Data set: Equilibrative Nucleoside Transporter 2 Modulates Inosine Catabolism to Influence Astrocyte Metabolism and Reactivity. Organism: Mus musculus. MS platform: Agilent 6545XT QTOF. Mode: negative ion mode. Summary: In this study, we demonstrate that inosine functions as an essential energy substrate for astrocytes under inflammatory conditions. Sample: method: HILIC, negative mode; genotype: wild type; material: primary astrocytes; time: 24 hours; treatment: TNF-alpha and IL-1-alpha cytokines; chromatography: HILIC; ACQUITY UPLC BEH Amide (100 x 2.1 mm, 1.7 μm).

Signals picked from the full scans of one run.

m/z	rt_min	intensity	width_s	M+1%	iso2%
463.1	9.70	3.5e2	47	-	-
83.0	9.71	3.1e2	4	-	-
301.0	9.73	3.0e2	8	-	-
516.6	9.79	3.1e2	15	-	-
484.1	9.85	3.3e2	10	-	-
260.1	9.86	2.5e2	5	-	-
85.0	9.90	3.3e2	11	-	-
469.1	9.90	3.2e2	6	-	-
179.0	9.91	2.8e2	6	-	-
347.1	9.92	3.0e2	24	-	-
233.0	9.94	2.7e2	4	-	-
256.1	9.97	2.7e2	3	-	-
469.1	10.00	3.3e2	4	-	-
517.1	10.01	2.6e2	6	-	-
508.1	10.05	3.2e2	5	-	-
281.1	10.05	3.1e2	3	-	-
233.0	10.05	2.9e2	4	-	-
85.0	10.08	3.3e2	6	-	-
260.1	10.13	3.1e2	8	-	-
97.0	10.15	2.9e2	6	-	-
416.1	10.20	2.7e2	7	-	-
83.0	10.28	3.3e2	10	-	-
251.0	10.29	2.4e2	3	-	-
347.1	10.36	3.0e2	7	-	-
463.1	10.38	3.3e2	4	-	-
608.1	10.39	2.8e2	3	-	-
468.7	10.44	2.8e2	4	-	-
83.0	10.45	3.4e2	4	-	-
508.1	10.45	3.2e2	8	-	-
347.1	10.48	3.5e2	13	-	-
111.0	10.48	3.1e2	2	-	-
517.1	10.49	3.2e2	16	-	-
179.0	10.53	2.9e2	6	-	-
97.0	10.64	3.4e2	6	-	-
85.0	10.64	2.9e2	5	-	-
301.0	10.66	2.9e2	6	-	-
167.0	10.66	2.2e2	4	-	-
617.1	10.67	2.6e2	4	-	-
233.0	10.69	3.1e2	19	-	-
489.7	10.73	3.3e2	11	-	-
